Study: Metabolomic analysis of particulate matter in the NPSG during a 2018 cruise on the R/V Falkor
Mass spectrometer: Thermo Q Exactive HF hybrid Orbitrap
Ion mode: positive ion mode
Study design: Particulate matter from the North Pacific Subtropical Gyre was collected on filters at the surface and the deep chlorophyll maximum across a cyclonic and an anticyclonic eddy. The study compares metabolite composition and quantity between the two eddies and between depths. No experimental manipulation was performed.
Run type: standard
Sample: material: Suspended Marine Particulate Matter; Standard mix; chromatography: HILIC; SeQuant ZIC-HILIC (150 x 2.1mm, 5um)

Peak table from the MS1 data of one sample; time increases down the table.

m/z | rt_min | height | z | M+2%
284.295 | 5.48 | 5.0e4 | - | -
450.139 | 5.48 | 4.9e4 | - | -
229.107 | 5.50 | 5.3e4 | - | -
318.155 | 5.50 | 5.1e4 | - | -
227.306 | 5.50 | 4.5e4 | - | -
175.002 | 5.51 | 6.3e4 | - | -
178.072 | 5.51 | 5.6e4 | - | -
108.081 | 5.51 | 5.1e4 | - | -
193.046 | 5.51 | 4.9e4 | - | -
179.143 | 5.51 | 4.6e4 | - | -
130.967 | 5.51 | 4.2e4 | - | -
160.025 | 5.51 | 4.1e4 | - | -
199.102 | 5.53 | 1.2e5 | - | -
92.096 | 5.53 | 9.2e4 | - | -
94.040 | 5.53 | 6.2e4 | - | -
315.300 | 5.53 | 5.9e4 | - | -
97.040 | 5.53 | 4.9e4 | - | -
126.055 | 5.53 | 4.8e4 | - | -
181.108 | 5.53 | 4.6e4 | - | -
149.132 | 5.53 | 4.6e4 | - | -
119.035 | 5.54 | 1.5e5 | - | -
91.098 | 5.54 | 9.3e4 | - | -
168.150 | 5.54 | 7.3e4 | - | -
151.148 | 5.54 | 6.4e4 | - | -
338.181 | 5.54 | 5.2e4 | - | -
88.040 | 5.54 | 5.0e4 | - | -
244.191 | 5.54 | 4.4e4 | - | -
95.049 | 5.56 | 7.3e4 | - | -
224.128 | 5.56 | 6.2e4 | - | -
138.103 | 5.56 | 6.0e4 | - | -
287.149 | 5.56 | 5.9e4 | - | -
240.109 | 5.56 | 5.8e4 | - | -
317.159 | 5.56 | 4.5e4 | - | -
175.112 | 5.56 | 4.3e4 | - | -
200.054 | 5.57 | 8.4e4 | - | -
364.136 | 5.57 | 5.6e4 | - | -
204.079 | 5.57 | 5.0e4 | - | -
118.123 | 5.59 | 1.3e5 | - | -
360.238 | 5.59 | 4.8e4 | - | -
214.144 | 5.59 | 4.6e4 | - | -
357.190 | 5.59 | 4.4e4 | - | -
212.140 | 5.61 | 1.8e5 | - | -
325.114 | 5.61 | 6.7e4 | - | -
294.155 | 5.61 | 5.4e4 | - | -
337.204 | 5.61 | 5.0e4 | - | -
378.248 | 5.61 | 4.7e4 | - | -
316.212 | 5.61 | 4.2e4 | - | -
88.051 | 5.62 | 5.5e4 | - | -
286.148 | 5.65 | 1.1e5 | - | -
95.049 | 5.67 | 7.2e4 | - | -
338.181 | 5.67 | 4.7e4 | - | -
382.207 | 5.67 | 4.6e4 | - | -
346.186 | 5.67 | 4.3e4 | - | -
251.164 | 5.68 | 4.4e4 | - | -
241.003 | 5.70 | 5.2e4 | - | -
191.107 | 5.71 | 4.8e4 | - | -
290.269 | 5.71 | 4.4e4 | - | -
396.223 | 5.73 | 5.2e4 | - | -
211.057 | 5.73 | 4.6e4 | - | -
95.049 | 5.74 | 7.5e4 | - | -
143.070 | 5.74 | 5.3e4 | - | -
325.201 | 5.74 | 4.5e4 | - | -
122.547 | 5.77 | 5.9e4 | - | -
242.044 | 5.77 | 4.4e4 | - | -
201.018 | 5.79 | 7.5e4 | - | -
438.269 | 5.79 | 4.4e4 | - | -
85.065 | 5.80 | 5.6e4 | - | -
207.101 | 5.82 | 4.7e4 | - | -
186.076 | 5.82 | 4.5e4 | - | -
73.077 | 5.82 | 4.2e4 | - | -
269.035 | 5.83 | 6.3e4 | - | -
354.051 | 5.83 | 5.7e4 | - | -
154.123 | 5.83 | 5.0e4 | - | -
352.036 | 5.85 | 5.7e4 | - | -
149.132 | 5.85 | 5.0e4 | - | -
153.127 | 5.85 | 4.5e4 | - | -
167.071 | 5.86 | 9.0e4 | - | -
376.196 | 5.86 | 5.8e4 | - | -
162.076 | 5.86 | 5.2e4 | - | -
177.091 | 5.88 | 5.4e4 | - | -
243.159 | 5.88 | 4.9e4 | - | -
179.143 | 5.89 | 5.4e4 | - | -
158.081 | 5.89 | 5.0e4 | - | -
424.254 | 5.89 | 5.0e4 | - | -
256.263 | 5.89 | 4.7e4 | - | -
165.063 | 5.89 | 4.5e4 | - | -
308.207 | 5.89 | 4.4e4 | - | -
316.175 | 5.91 | 6.8e4 | - | -
374.217 | 5.91 | 5.5e4 | - | -
327.180 | 5.91 | 5.0e4 | - | -
196.097 | 5.91 | 4.8e4 | - | -
313.044 | 5.91 | 4.8e4 | - | -
271.116 | 5.91 | 4.6e4 | - | -
317.159 | 5.92 | 5.6e4 | - | -
285.132 | 5.92 | 4.5e4 | - | -
371.205 | 5.92 | 4.4e4 | - | -
154.097 | 5.92 | 4.3e4 | - | -
259.154 | 5.92 | 4.1e4 | - | -
194.118 | 5.94 | 1.9e5 | - | -
263.111 | 5.94 | 1.5e5 | - | -
143.070 | 5.94 | 5.4e4 | - | -
216.124 | 5.94 | 5.0e4 | - | -
97.040 | 5.94 | 4.6e4 | - | -
127.443 | 5.95 | 8.2e4 | - | -
183.160 | 5.95 | 5.8e4 | - | -
157.170 | 5.95 | 5.8e4 | - | -
126.704 | 5.97 | 9.1e4 | - | -
289.014 | 5.97 | 6.5e4 | - | -
315.180 | 5.97 | 5.3e4 | - | -
150.103 | 5.98 | 4.7e4 | - | -
432.259 | 5.98 | 4.1e4 | - | -
438.106 | 6.00 | 3.0e5 | - | -
480.001 | 6.00 | 1.3e5 | - | -
101.108 | 6.00 | 8.3e4 | - | -
147.117 | 6.00 | 7.3e4 | - | -
387.199 | 6.00 | 5.5e4 | - | -
96.045 | 6.00 | 4.9e4 | - | -
214.108 | 6.00 | 4.8e4 | - | -
183.113 | 6.00 | 4.8e4 | - | -
85.065 | 6.00 | 4.8e4 | - | -
175.112 | 6.00 | 4.1e4 | - | -
84.064 | 6.01 | 1.1e5 | - | -
339.141 | 6.01 | 7.3e4 | - | -
227.306 | 6.01 | 5.9e4 | - | -
138.066 | 6.01 | 5.3e4 | - | -
149.060 | 6.01 | 5.2e4 | - | -
482.000 | 6.01 | 5.1e4 | - | -
136.076 | 6.03 | 4.1e4 | - | -
435.106 | 6.04 | 1.5e5 | - | -
198.149 | 6.04 | 5.7e4 | - | -
300.181 | 6.04 | 4.7e4 | - | -
231.207 | 6.04 | 4.6e4 | - | -
230.021 | 6.06 | 8.8e4 | - | -
204.993 | 6.06 | 6.4e4 | - | -
343.173 | 6.06 | 5.7e4 | - | -
338.160 | 6.06 | 5.7e4 | - | -
148.087 | 6.06 | 5.6e4 | - | -
224.091 | 6.07 | 9.5e4 | - | -
158.027 | 6.07 | 6.3e4 | - | -
227.303 | 6.07 | 5.6e4 | - | -
259.118 | 6.07 | 5.4e4 | - | -
178.123 | 6.07 | 5.4e4 | - | -
173.011 | 6.07 | 4.3e4 | - | -
488.096 | 6.09 | 1.2e5 | - | -
422.111 | 6.09 | 9.5e4 | - | -
357.190 | 6.09 | 6.8e4 | - | -
287.149 | 6.09 | 6.7e4 | - | -
126.966 | 6.09 | 6.5e4 | - | -
348.039 | 6.09 | 6.1e4 | - | -
214.144 | 6.09 | 5.5e4 | - | -
390.248 | 6.09 | 5.3e4 | - | -
114.057 | 6.09 | 4.9e4 | - | -
243.207 | 6.09 | 4.4e4 | - | -
127.443 | 6.10 | 8.8e4 | - | -
243.114 | 6.10 | 8.4e4 | - | -
95.049 | 6.10 | 7.1e4 | - | -
196.108 | 6.10 | 7.1e4 | - | -
341.196 | 6.10 | 7.1e4 | - | -
127.178 | 6.10 | 5.8e4 | - | -
183.138 | 6.10 | 5.4e4 | - | -
125.090 | 6.10 | 5.4e4 | - | -
73.077 | 6.10 | 5.4e4 | - | -
299.185 | 6.10 | 5.3e4 | - | -
94.041 | 6.12 | 2.7e5 | - | -
294.155 | 6.12 | 6.4e4 | - | -
248.042 | 6.12 | 6.4e4 | - | -
112.358 | 6.12 | 6.2e4 | - | -
390.212 | 6.12 | 5.9e4 | - | -
329.158 | 6.12 | 5.2e4 | - | -
316.212 | 6.12 | 5.0e4 | - | -
289.164 | 6.12 | 4.7e4 | - | -
207.102 | 6.12 | 4.4e4 | - | -
184.064 | 6.13 | 1.8e5 | - | -
362.031 | 6.13 | 1.7e5 | - | -
216.073 | 6.13 | 1.3e5 | - | -
228.123 | 6.13 | 1.0e5 | - | -
449.385 | 6.13 | 8.9e4 | - | -
157.170 | 6.13 | 6.8e4 | - | -
227.212 | 6.13 | 6.5e4 | - | -
147.084 | 6.13 | 6.3e4 | - | -
272.149 | 6.13 | 5.3e4 | - | -
130.966 | 6.13 | 4.9e4 | - | -
181.108 | 6.13 | 4.4e4 | - | -
116.052 | 6.15 | 1.5e5 | - | -
135.067 | 6.15 | 9.9e4 | - | -
229.107 | 6.15 | 6.2e4 | - | -
311.185 | 6.15 | 5.7e4 | - | -
269.175 | 6.15 | 5.5e4 | - | -
271.116 | 6.15 | 4.7e4 | - | -
290.048 | 6.16 | 2.0e5 | - | -
209.065 | 6.16 | 8.9e4 | - | -
108.056 | 6.16 | 7.3e4 | - | -
210.112 | 6.16 | 6.8e4 | - | -
438.269 | 6.16 | 5.6e4 | - | -
179.143 | 6.16 | 5.3e4 | - | -
285.132 | 6.16 | 5.0e4 | - | -
165.127 | 6.16 | 4.9e4 | - | -
160.097 | 6.18 | 2.4e5 | - | -
95.048 | 6.18 | 7.7e4 | - | -
360.201 | 6.18 | 6.5e4 | - | -
199.133 | 6.18 | 5.1e4 | - | -
86.097 | 6.19 | 2.1e5 | - | -
242.139 | 6.19 | 7.2e4 | - | -
208.025 | 6.19 | 6.5e4 | - | -
154.123 | 6.19 | 6.3e4 | - | -
315.180 | 6.19 | 6.3e4 | - | -
346.186 | 6.19 | 5.5e4 | - | -
216.123 | 6.19 | 5.2e4 | - | -
422.238 | 6.19 | 5.1e4 | - | -
136.050 | 6.19 | 5.0e4 | - | -
184.097 | 6.19 | 4.4e4 | - | -
167.035 | 6.21 | 1.7e5 | - | -
166.098 | 6.21 | 1.4e5 | - | -
240.142 | 6.21 | 7.1e4 | - | -
111.745 | 6.21 | 6.2e4 | - | -
249.022 | 6.21 | 6.2e4 | - | -
450.270 | 6.21 | 5.5e4 | - | -
317.159 | 6.21 | 5.0e4 | - | -
179.066 | 6.21 | 5.0e4 | - | -
192.102 | 6.21 | 4.3e4 | - | -
123.100 | 6.22 | 1.9e5 | - | -
211.096 | 6.24 | 6.6e4 | - | -
252.109 | 6.24 | 5.1e4 | - | -
360.238 | 6.24 | 5.0e4 | - | -
106.087 | 6.25 | 2.7e5 | - | -
294.191 | 6.25 | 6.2e4 | - | -
150.103 | 6.25 | 5.7e4 | - | -
105.045 | 6.25 | 4.9e4 | - | -
140.045 | 6.27 | 1.3e5 | - | -
308.046 | 6.27 | 7.6e4 | - | -
153.127 | 6.27 | 5.8e4 | - | -
290.269 | 6.27 | 5.2e4 | - | -
182.012 | 6.29 | 1.8e5 | - | -
266.053 | 6.29 | 6.6e4 | - | -
148.087 | 6.29 | 6.2e4 | - | -
239.164 | 6.29 | 5.4e4 | - | -
226.180 | 6.30 | 9.4e4 | - | -
115.557 | 6.30 | 6.1e4 | - | -
196.097 | 6.30 | 6.0e4 | - | -
316.175 | 6.30 | 5.8e4 | - | -
244.191 | 6.30 | 5.2e4 | - | -
226.107 | 6.30 | 4.6e4 | - | -
108.056 | 6.32 | 7.0e4 | - | -
231.123 | 6.32 | 6.8e4 | - | -
186.043 | 6.32 | 6.7e4 | - | -
310.186 | 6.32 | 6.5e4 | - | -
249.090 | 6.32 | 5.5e4 | - | -
85.065 | 6.32 | 5.4e4 | - | -
267.049 | 6.32 | 5.0e4 | - | -
83.050 | 6.32 | 4.3e4 | - | -
165.062 | 6.33 | 7.6e4 | - | -
95.546 | 6.33 | 6.7e4 | - | -
360.201 | 6.33 | 6.4e4 | - | -
277.199 | 6.33 | 6.2e4 | - | -
126.077 | 6.33 | 6.2e4 | - | -
266.160 | 6.33 | 5.9e4 | - | -
157.170 | 6.33 | 5.8e4 | - | -
325.201 | 6.33 | 5.0e4 | - | -
284.295 | 6.33 | 4.7e4 | - | -
256.263 | 6.33 | 4.2e4 | - | -
115.948 | 6.35 | 5.5e4 | - | -
103.059 | 6.36 | 1.5e5 | - | -
154.072 | 6.36 | 8.1e4 | - | -
218.103 | 6.36 | 5.9e4 | - | -
158.081 | 6.36 | 5.3e4 | - | -
138.066 | 6.36 | 4.4e4 | - | -
85.029 | 6.38 | 2.0e5 | - | -
223.039 | 6.38 | 1.3e5 | - | -
62.982 | 6.38 | 8.4e4 | - | -
167.069 | 6.38 | 7.9e4 | - | -
406.243 | 6.38 | 7.8e4 | - | -
204.993 | 6.38 | 6.2e4 | - | -
247.041 | 6.39 | 2.6e5 | - | -
189.123 | 6.39 | 1.8e5 | - | -
168.032 | 6.39 | 1.6e5 | - | -
130.050 | 6.39 | 7.6e4 | - | -
352.036 | 6.39 | 7.2e4 | - | -
245.139 | 6.39 | 6.7e4 | - | -
209.154 | 6.39 | 6.4e4 | - | -
418.243 | 6.39 | 6.3e4 | - | -
147.117 | 6.39 | 6.0e4 | - | -
246.134 | 6.39 | 5.8e4 | - | -
168.113 | 6.39 | 4.1e4 | - | -
119.992 | 6.41 | 1.6e5 | - | -
285.030 | 6.41 | 1.0e5 | - | -
148.958 | 6.41 | 6.8e4 | - | -
167.154 | 6.41 | 6.2e4 | - | -
314.998 | 6.41 | 5.0e4 | - | -
188.092 | 6.41 | 5.0e4 | - | -
251.127 | 6.41 | 4.9e4 | - | -
408.259 | 6.41 | 4.7e4 | - | -
269.138 | 6.42 | 1.0e5 | - | -
100.937 | 6.42 | 9.8e4 | - | -
140.056 | 6.42 | 7.5e4 | - | -
70.066 | 6.42 | 6.3e4 | - | -
196.133 | 6.42 | 5.9e4 | - | -
112.084 | 6.42 | 5.3e4 | - | -
344.207 | 6.42 | 5.0e4 | - | -
104.968 | 6.42 | 5.0e4 | - | -
163.981 | 6.44 | 1.1e5 | - | -
264.018 | 6.44 | 1.1e5 | - | -
182.118 | 6.44 | 7.9e4 | - | -
450.269 | 6.44 | 6.1e4 | - | -
88.051 | 6.44 | 6.0e4 | - | -
136.994 | 6.44 | 5.8e4 | - | -
313.143 | 6.44 | 5.6e4 | - | -
106.065 | 6.44 | 5.4e4 | - | -
315.300 | 6.44 | 5.3e4 | - | -
97.040 | 6.44 | 5.3e4 | - | -
243.207 | 6.44 | 4.1e4 | - | -
225.072 | 6.45 | 2.2e5 | - | -
265.052 | 6.45 | 1.8e5 | - | -
195.102 | 6.45 | 1.0e5 | - | -
350.181 | 6.45 | 7.1e4 | - | -
163.112 | 6.45 | 6.7e4 | - | -
250.085 | 6.45 | 6.1e4 | - | -
179.143 | 6.45 | 6.0e4 | - | -
137.071 | 6.45 | 5.7e4 | - | -
397.973 | 6.45 | 5.3e4 | - | -
210.062 | 6.45 | 5.2e4 | - | -
87.045 | 6.45 | 4.8e4 | - | -
149.060 | 6.45 | 4.4e4 | - | -
178.388 | 6.47 | 7.4e4 | - | -
225.148 | 6.47 | 6.0e4 | - | -
179.624 | 6.47 | 5.7e4 | - | -
324.165 | 6.48 | 4.9e4 | - | -
147.084 | 6.48 | 4.8e4 | - | -
249.039 | 6.50 | 8.3e4 | - | -
374.217 | 6.50 | 5.5e4 | - | -
73.077 | 6.50 | 5.2e4 | - | -
158.027 | 6.50 | 5.1e4 | - | -
172.181 | 6.50 | 4.4e4 | - | -
90.055 | 6.50 | 4.1e4 | - | -
316.212 | 6.51 | 4.4e4 | - | -
83.536 | 6.53 | 5.8e4 | - | -
334.222 | 6.53 | 5.3e4 | - | -
160.133 | 6.54 | 1.0e5 | - | -
220.118 | 6.54 | 7.7e4 | - | -
239.164 | 6.54 | 7.1e4 | - | -
269.035 | 6.54 | 6.8e4 | - | -
229.107 | 6.54 | 6.4e4 | - | -
183.160 | 6.54 | 5.9e4 | - | -
156.138 | 6.56 | 9.3e4 | - | -
410.238 | 6.56 | 6.3e4 | - | -
184.029 | 6.56 | 6.1e4 | - | -
62.073 | 6.56 | 5.6e4 | - | -
247.167 | 6.57 | 8.5e4 | - | -
346.222 | 6.57 | 7.7e4 | - | -
248.043 | 6.57 | 6.8e4 | - | -
165.063 | 6.57 | 6.7e4 | - | -
235.165 | 6.57 | 6.4e4 | - | -
311.185 | 6.57 | 6.2e4 | - | -
222.149 | 6.57 | 5.8e4 | - | -
165.127 | 6.57 | 5.3e4 | - | -
162.103 | 6.57 | 5.3e4 | - | -
360.238 | 6.57 | 5.1e4 | - | -
225.123 | 6.57 | 4.9e4 | - | -
198.149 | 6.57 | 4.9e4 | - | -
404.228 | 6.57 | 4.8e4 | - | -
137.059 | 6.57 | 4.7e4 | - | -
117.756 | 6.59 | 1.7e5 | - | -
118.418 | 6.59 | 1.6e5 | - | -
241.004 | 6.59 | 6.0e4 | - | -
114.067 | 6.59 | 5.9e4 | - | -
125.090 | 6.59 | 5.9e4 | - | -
282.119 | 6.59 | 5.4e4 | - | -
267.049 | 6.59 | 4.9e4 | - | -
196.133 | 6.59 | 4.5e4 | - | -
147.080 | 6.59 | 4.4e4 | - | -
176.139 | 6.60 | 2.7e5 | - | -
434.082 | 6.60 | 1.2e5 | - | -
126.105 | 6.60 | 7.5e4 | - | -
206.077 | 6.60 | 7.5e4 | - | -
210.112 | 6.60 | 6.7e4 | - | -
211.097 | 6.60 | 6.7e4 | - | -
475.108 | 6.60 | 6.2e4 | - | -
287.149 | 6.60 | 6.2e4 | - | -
316.175 | 6.60 | 5.5e4 | - | -
138.066 | 6.60 | 5.2e4 | - | -
112.087 | 6.60 | 4.7e4 | - | -
118.181 | 6.62 | 9.9e4 | - | -
199.092 | 6.62 | 7.0e4 | - | -
227.303 | 6.62 | 6.5e4 | - | -
315.180 | 6.62 | 5.8e4 | - | -
251.127 | 6.62 | 5.2e4 | - | -
370.962 | 6.62 | 4.9e4 | - | -
268.104 | 6.63 | 2.7e5 | - | -
120.093 | 6.63 | 2.3e5 | - | -
123.103 | 6.63 | 1.6e5 | - | -
163.075 | 6.63 | 6.6e4 | - | -
202.108 | 6.63 | 6.3e4 | - | -
178.123 | 6.63 | 6.2e4 | - | -
151.148 | 6.63 | 6.0e4 | - | -
422.238 | 6.63 | 5.8e4 | - | -
332.170 | 6.63 | 4.9e4 | - | -
352.233 | 6.65 | 6.9e4 | - | -
73.077 | 6.65 | 6.2e4 | - | -
242.150 | 6.66 | 2.2e5 | - | -
183.076 | 6.66 | 1.5e5 | - | -
299.149 | 6.66 | 6.9e4 | - | -
